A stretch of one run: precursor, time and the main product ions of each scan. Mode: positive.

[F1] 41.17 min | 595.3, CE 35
1. 243.3=3
2. 261.1=2
3. 317.3=4
4. 335.2=100
5. 559.2=8
6. 577.0=28

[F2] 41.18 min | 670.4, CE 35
1. 219.1=3
2. 237.2=5
3. 255.1=3
4. 311.3=21
5. 329.1=94
6. 473.1=100
7. 489.1=2
8. 490.0=17
9. 490.8=81
10. 634.6=5
11. 635.3=49
12. 652.0=7
13. 652.8=51

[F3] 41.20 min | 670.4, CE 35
1. 219.3=3
2. 237.2=4
3. 311.3=21
4. 329.1=100
5. 473.2=91
6. 490.2=28
7. 490.8=62
8. 634.6=3
9. 635.3=48
10. 651.3=3
11. 652.0=3
12. 652.8=49

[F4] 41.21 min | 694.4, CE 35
1. 243.2=8
2. 261.2=18
3. 335.3=14
4. 353.2=100
5. 497.2=23
6. 514.0=8
7. 514.8=48
8. 659.1=14
9. 676.7=5

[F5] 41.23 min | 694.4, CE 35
1. 243.3=8
2. 261.2=18
3. 335.4=14
4. 353.2=100
5. 479.1=2
6. 497.2=21
7. 514.2=14
8. 514.9=39
9. 659.1=9
10. 676.8=4

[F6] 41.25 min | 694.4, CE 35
1. 243.3=9
2. 261.3=21
3. 335.3=10
4. 353.1=100
5. 497.3=18
6. 514.1=10
7. 514.8=45
8. 659.2=11
9. 676.7=5

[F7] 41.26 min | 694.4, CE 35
1. 243.2=10
2. 261.2=17
3. 335.3=15
4. 353.3=100
5. 497.3=20
6. 514.0=7
7. 514.9=45
8. 659.2=10
9. 676.2=2
10. 676.9=4

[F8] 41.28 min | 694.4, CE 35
1. 243.3=8
2. 261.2=20
3. 335.3=14
4. 353.2=100
5. 479.2=2
6. 497.2=19
7. 514.0=8
8. 514.9=52
9. 659.2=11
10. 676.7=6

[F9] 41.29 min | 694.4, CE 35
1. 243.3=9
2. 261.2=19
3. 335.3=15
4. 353.2=100
5. 479.2=2
6. 497.2=22
7. 513.9=5
8. 514.8=51
9. 659.2=13
10. 676.7=6

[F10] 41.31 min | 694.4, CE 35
1. 243.2=8
2. 261.2=17
3. 335.3=12
4. 353.2=100
5. 479.2=3
6. 497.3=20
7. 514.0=7
8. 514.9=49
9. 659.3=11
10. 676.3=2
11. 676.9=3

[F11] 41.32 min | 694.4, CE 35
1. 243.2=8
2. 261.3=17
3. 335.2=13
4. 353.2=100
5. 461.2=2
6. 479.3=2
7. 497.3=20
8. 514.0=8
9. 514.8=43
10. 659.3=10
11. 676.6=4

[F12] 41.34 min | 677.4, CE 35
1. 347.2=3
2. 365.1=6
3. 421.1=4
4. 513.3=100
5. 514.3=29
6. 515.4=9

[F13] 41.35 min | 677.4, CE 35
1. 347.5=2
2. 353.2=5
3. 365.2=4
4. 497.4=3
5. 513.3=100
6. 514.3=29
7. 515.2=9
8. 659.3=4

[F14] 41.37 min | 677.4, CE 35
1. 347.1=4
2. 365.1=3
3. 421.2=4
4. 513.3=100
5. 514.4=25
6. 515.3=9

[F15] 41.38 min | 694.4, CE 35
1. 243.1=9
2. 261.2=19
3. 335.2=14
4. 353.2=100
5. 479.3=3
6. 497.2=21
7. 514.1=7
8. 514.8=48
9. 659.2=12
10. 676.5=6

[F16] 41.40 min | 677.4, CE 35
1. 365.1=6
2. 366.3=2
3. 421.2=2
4. 513.3=100
5. 514.4=28
6. 515.3=6
7. 595.7=5

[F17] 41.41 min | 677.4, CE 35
1. 365.2=8
2. 421.2=5
3. 513.3=100
4. 514.4=42
5. 515.3=8
6. 658.5=2
7. 659.4=2

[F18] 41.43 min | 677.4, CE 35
1. 353.3=3
2. 365.2=8
3. 497.2=3
4. 513.3=100
5. 514.4=32
6. 515.4=6

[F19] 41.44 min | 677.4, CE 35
1. 353.3=4
2. 365.1=9
3. 371.4=3
4. 421.2=6
5. 497.3=5
6. 513.3=100
7. 514.3=34
8. 515.2=8
9. 616.2=4
10. 659.3=3
11. 666.7=2

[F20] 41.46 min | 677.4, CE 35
1. 353.3=3
2. 365.3=4
3. 421.3=5
4. 497.4=2
5. 513.3=100
6. 514.3=24
7. 515.4=7
8. 659.4=4

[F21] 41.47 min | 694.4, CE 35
1. 243.3=10
2. 261.3=19
3. 335.4=14
4. 353.2=100
5. 497.1=18
6. 514.0=6
7. 514.8=44
8. 659.3=11
9. 676.4=3
10. 677.0=3

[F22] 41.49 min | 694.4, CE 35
1. 243.3=9
2. 261.2=19
3. 335.3=12
4. 353.2=100
5. 479.2=3
6. 497.2=18
7. 514.0=6
8. 514.8=51
9. 658.6=2
10. 659.3=10
11. 676.8=5

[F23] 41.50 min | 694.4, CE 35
1. 243.3=8
2. 261.3=15
3. 335.3=14
4. 353.3=100
5. 479.2=3
6. 497.2=19
7. 514.2=13
8. 515.0=38
9. 659.2=10
10. 676.8=5

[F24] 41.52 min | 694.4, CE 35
1. 243.3=9
2. 261.2=18
3. 335.3=15
4. 353.2=100
5. 479.2=3
6. 497.2=23
7. 514.1=9
8. 514.9=47
9. 659.2=12
10. 676.7=5

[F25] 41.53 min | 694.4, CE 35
1. 243.2=8
2. 261.2=15
3. 335.3=12
4. 353.2=100
5. 479.3=2
6. 497.3=18
7. 514.0=6
8. 514.9=49
9. 659.3=9
10. 676.6=5

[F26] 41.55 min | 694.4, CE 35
1. 243.2=9
2. 261.2=18
3. 335.3=12
4. 353.2=100
5. 497.2=20
6. 513.8=7
7. 514.8=48
8. 659.3=9
9. 676.8=4

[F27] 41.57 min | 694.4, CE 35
1. 243.3=9
2. 261.2=17
3. 335.3=14
4. 353.2=100
5. 461.4=2
6. 497.3=20
7. 514.2=9
8. 514.8=45
9. 659.2=10
10. 676.8=7

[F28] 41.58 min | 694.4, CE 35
1. 243.2=8
2. 261.3=18
3. 335.3=14
4. 353.2=100
5. 497.3=19
6. 514.1=9
7. 515.0=47
8. 659.3=10
9. 676.7=7

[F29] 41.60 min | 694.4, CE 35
1. 243.2=8
2. 261.2=22
3. 335.3=14
4. 353.2=100
5. 497.3=22
6. 514.0=4
7. 514.8=49
8. 659.1=11
9. 676.6=5

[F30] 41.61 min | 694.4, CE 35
1. 243.3=10
2. 261.2=19
3. 335.4=13
4. 353.2=100
5. 461.4=2
6. 479.3=2
7. 496.7=2
8. 497.3=21
9. 513.9=6
10. 514.9=54
11. 659.2=11
12. 676.7=3

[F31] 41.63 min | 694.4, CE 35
1. 243.3=6
2. 261.2=17
3. 335.2=16
4. 353.2=100
5. 461.3=2
6. 479.2=3
7. 497.2=21
8. 514.2=12
9. 514.9=41
10. 659.2=10
11. 676.7=6

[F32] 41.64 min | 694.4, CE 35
1. 243.3=8
2. 261.2=18
3. 335.4=14
4. 353.3=100
5. 479.2=3
6. 497.3=21
7. 514.1=8
8. 514.8=49
9. 659.3=11
10. 676.7=5

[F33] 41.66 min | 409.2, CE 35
1. 130.3=3
2. 279.4=3
3. 289.1=100
4. 290.1=12
5. 309.8=2
6. 352.6=4
7. 358.1=32
8. 358.8=15
9. 359.9=5
10. 367.3=3
11. 372.0=3
12. 373.0=7
13. 379.5=2
14. 384.6=4
15. 391.0=11
16. 392.2=3

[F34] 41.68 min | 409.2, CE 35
1. 169.0=5
2. 217.2=7
3. 229.1=5
4. 246.1=3
5. 279.4=4
6. 289.3=100
7. 290.2=35
8. 321.4=3
9. 334.1=3
10. 340.8=3
11. 348.3=3
12. 358.2=20
13. 358.9=11
14. 362.9=3
15. 379.2=8
16. 380.3=6
17. 385.2=5
18. 386.2=6

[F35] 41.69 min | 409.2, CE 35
1. 245.0=20
2. 280.1=6
3. 289.1=100
4. 290.2=21
5. 330.8=5
6. 348.2=7
7. 349.2=19
8. 358.2=19
9. 359.0=6
10. 362.5=7
11. 369.3=6
12. 373.1=5
13. 379.3=23
14. 380.3=5
15. 385.4=14
16. 386.4=20
17. 390.7=30
18. 391.6=8

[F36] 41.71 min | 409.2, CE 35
1. 215.2=3
2. 240.6=3
3. 246.2=3
4. 249.4=2
5. 263.2=4
6. 289.2=100
7. 290.1=6
8. 339.8=8
9. 349.0=6
10. 357.5=3
11. 358.4=17
12. 363.0=3
13. 363.8=3
14. 379.1=3
15. 390.3=8
16. 395.0=6
17. 399.8=6
18. 409.3=3

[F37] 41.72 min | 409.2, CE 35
1. 130.3=3
2. 171.5=2
3. 195.2=4
4. 262.5=7
5. 289.1=100
6. 290.1=13
7. 358.2=40
8. 359.2=6
9. 362.3=8
10. 363.0=4
11. 378.2=4
12. 379.2=11
13. 385.0=6
14. 386.3=5
15. 389.6=6
16. 390.4=5
17. 391.3=7
18. 392.2=4

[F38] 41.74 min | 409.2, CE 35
1. 145.1=4
2. 169.1=2
3. 245.1=3
4. 273.2=4
5. 283.9=2
6. 289.2=100
7. 290.2=21
8. 304.4=3
9. 321.3=2
10. 323.0=3
11. 356.4=3
12. 358.3=57
13. 363.1=9
14. 373.2=2
15. 379.3=10
16. 385.3=11
17. 390.5=3
18. 392.2=6

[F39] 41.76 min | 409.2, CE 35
1. 138.5=6
2. 145.2=5
3. 182.9=3
4. 238.3=5
5. 265.2=7
6. 279.1=5
7. 289.2=100
8. 290.1=8
9. 349.0=8
10. 358.4=29
11. 364.0=4
12. 373.3=4
13. 379.4=7
14. 381.6=6
15. 385.3=3
16. 390.5=3
17. 392.4=7
18. 399.3=4

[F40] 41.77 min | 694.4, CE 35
1. 243.3=10
2. 261.2=19
3. 335.3=17
4. 353.2=100
5. 461.2=2
6. 497.3=21
7. 514.0=8
8. 514.9=47
9. 659.1=11
10. 676.3=2
11. 676.9=4

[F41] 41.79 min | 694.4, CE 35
1. 243.4=10
2. 261.1=18
3. 335.3=16
4. 353.2=100
5. 461.4=2
6. 479.2=3
7. 497.2=24
8. 514.1=7
9. 514.8=51
10. 659.4=10
11. 676.9=6

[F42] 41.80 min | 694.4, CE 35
1. 243.2=10
2. 261.2=20
3. 335.3=19
4. 353.2=100
5. 461.4=2
6. 479.2=2
7. 497.3=27
8. 514.1=7
9. 514.9=50
10. 659.3=13
11. 676.1=3
12. 676.8=7

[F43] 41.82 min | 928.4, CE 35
1. 561.4=7
2. 589.3=18
3. 621.3=100
4. 895.9=28

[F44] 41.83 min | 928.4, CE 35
1. 561.3=6
2. 589.3=16
3. 621.2=100
4. 895.4=3
5. 896.0=24

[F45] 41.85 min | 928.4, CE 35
1. 561.3=7
2. 589.3=16
3. 621.2=100
4. 895.9=29

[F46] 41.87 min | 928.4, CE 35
1. 561.3=7
2. 589.2=17
3. 621.3=100
4. 895.9=28

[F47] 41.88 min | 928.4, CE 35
1. 561.3=8
2. 589.3=17
3. 621.2=100
4. 895.9=30

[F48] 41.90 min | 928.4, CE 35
1. 561.3=7
2. 589.2=17
3. 621.2=100
4. 895.9=28

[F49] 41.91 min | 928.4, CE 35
1. 561.3=7
2. 589.3=17
3. 621.2=100
4. 895.3=2
5. 895.9=26

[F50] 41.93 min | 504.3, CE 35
1. 215.2=6
2. 233.2=21
3. 307.2=11
4. 325.1=100
5. 469.2=20
6. 485.7=3
7. 486.7=42

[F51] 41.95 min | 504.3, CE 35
1. 215.3=8
2. 233.1=23
3. 307.2=11
4. 325.1=100
5. 469.1=17
6. 485.5=2
7. 486.7=39

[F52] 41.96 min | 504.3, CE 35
1. 215.2=7
2. 233.2=21
3. 307.3=12
4. 325.1=100
5. 469.2=19
6. 486.1=10
7. 486.8=35

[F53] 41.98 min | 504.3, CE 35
1. 215.2=8
2. 233.1=20
3. 307.2=9
4. 325.2=100
5. 469.2=16
6. 486.1=4
7. 486.9=36

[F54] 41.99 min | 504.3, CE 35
1. 215.2=7
2. 233.2=20
3. 307.2=12
4. 325.1=100
5. 469.2=16
6. 486.1=7
7. 486.9=31

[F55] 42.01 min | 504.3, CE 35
1. 215.2=7
2. 233.3=22
3. 307.2=11
4. 325.2=100
5. 469.2=16
6. 486.2=9
7. 486.9=31

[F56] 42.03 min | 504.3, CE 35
1. 215.3=6
2. 233.2=22
3. 307.2=11
4. 325.1=100
5. 469.2=15
6. 486.7=41

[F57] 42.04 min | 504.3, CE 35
1. 215.2=8
2. 233.2=23
3. 307.2=14
4. 324.6=9
5. 325.2=100
6. 469.2=18
7. 485.9=5
8. 486.9=38

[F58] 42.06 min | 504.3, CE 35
1. 215.2=7
2. 233.2=20
3. 307.3=9
4. 325.1=100
5. 469.2=15
6. 486.7=36

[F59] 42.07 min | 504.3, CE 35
1. 215.2=7
2. 233.1=20
3. 307.1=11
4. 325.2=100
5. 469.3=16
6. 486.2=10
7. 486.9=30

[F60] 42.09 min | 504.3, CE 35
1. 215.1=7
2. 233.3=22
3. 307.2=10
4. 325.1=100
5. 469.3=17
6. 485.9=4
7. 486.8=34

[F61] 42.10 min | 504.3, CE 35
1. 215.2=7
2. 233.1=22
3. 307.2=11
4. 325.1=100
5. 469.3=15
6. 486.1=6
7. 486.8=35

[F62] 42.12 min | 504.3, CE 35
1. 215.2=7
2. 233.2=23
3. 307.3=11
4. 325.1=100
5. 469.2=15
6. 486.8=40

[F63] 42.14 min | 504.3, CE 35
1. 215.2=7
2. 233.2=23
3. 307.3=10
4. 325.1=100
5. 469.2=16
6. 486.1=6
7. 486.8=32

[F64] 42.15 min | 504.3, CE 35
1. 215.2=6
2. 233.2=22
3. 307.2=12
4. 325.1=100
5. 469.3=15
6. 486.7=38

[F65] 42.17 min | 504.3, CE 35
1. 215.2=9
2. 233.3=23
3. 307.3=13
4. 325.1=100
5. 469.2=18
6. 486.2=11
7. 486.8=32

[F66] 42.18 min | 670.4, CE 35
1. 219.2=2
2. 237.3=5
3. 311.3=31
4. 329.1=100
5. 473.3=9
6. 489.9=6
7. 490.8=66
8. 620.3=4
9. 635.3=9
10. 650.3=3
11. 652.7=12

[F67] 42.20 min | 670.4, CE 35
1. 219.3=3
2. 237.1=5
3. 255.2=2
4. 311.2=26
5. 329.1=100
6. 473.3=8
7. 490.1=15
8. 490.9=54
9. 620.3=4
10. 621.3=2
11. 635.2=12
12. 650.2=4
13. 652.7=12

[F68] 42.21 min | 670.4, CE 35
1. 219.3=2
2. 237.3=5
3. 311.2=25
4. 329.1=100
5. 473.2=7
6. 489.7=4
7. 490.7=61
8. 620.3=5
9. 621.4=3
10. 635.2=10
11. 650.2=3
12. 652.6=12

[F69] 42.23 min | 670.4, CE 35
1. 219.3=3
2. 237.2=5
3. 255.2=3
4. 311.2=26
5. 329.1=100
6. 473.3=8
7. 490.1=15
8. 490.8=49
9. 620.3=8
10. 621.4=2
11. 635.2=12
12. 650.1=4
13. 651.3=2
14. 652.7=11

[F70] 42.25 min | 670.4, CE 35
1. 219.3=2
2. 237.2=4
3. 255.2=3
4. 311.2=27
5. 329.2=100
6. 473.3=6
7. 490.0=10
8. 490.7=53
9. 620.2=8
10. 621.3=4
11. 635.2=10
12. 650.2=4
13. 651.5=2
14. 652.6=12

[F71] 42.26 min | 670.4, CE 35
1. 237.2=4
2. 255.2=3
3. 311.2=28
4. 329.1=100
5. 473.2=7
6. 489.9=9
7. 490.7=57
8. 620.3=13
9. 621.2=5
10. 622.5=2
11. 635.2=10
12. 650.2=5
13. 651.3=3
14. 652.6=9

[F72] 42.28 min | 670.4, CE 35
1. 219.3=3
2. 237.3=4
3. 255.3=2
4. 311.2=28
5. 329.1=100
6. 473.2=8
7. 490.1=9
8. 490.7=57
9. 620.3=13
10. 621.4=6
11. 635.2=11
12. 650.3=5
13. 651.5=4
14. 652.8=12

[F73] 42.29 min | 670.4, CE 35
1. 219.2=3
2. 237.2=4
3. 311.2=28
4. 329.1=100
5. 473.2=10
6. 489.7=3
7. 490.7=65
8. 592.2=2
9. 620.3=18
10. 621.3=8
11. 622.4=3
12. 635.2=13
13. 650.3=7
14. 651.3=5
15. 652.2=5
16. 652.9=8

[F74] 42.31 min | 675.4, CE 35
1. 513.3=100
2. 514.3=21

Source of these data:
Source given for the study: Arabidopsis thaliana
Acquired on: LTQ-FT (Thermo Fisher Scientific)
Sample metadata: ecotype: T87; tissue: culture cell; organism: Arabidopsis thaliana
Title: Arabidopsis thaliana T87 culture cell metabolite analysis
Repository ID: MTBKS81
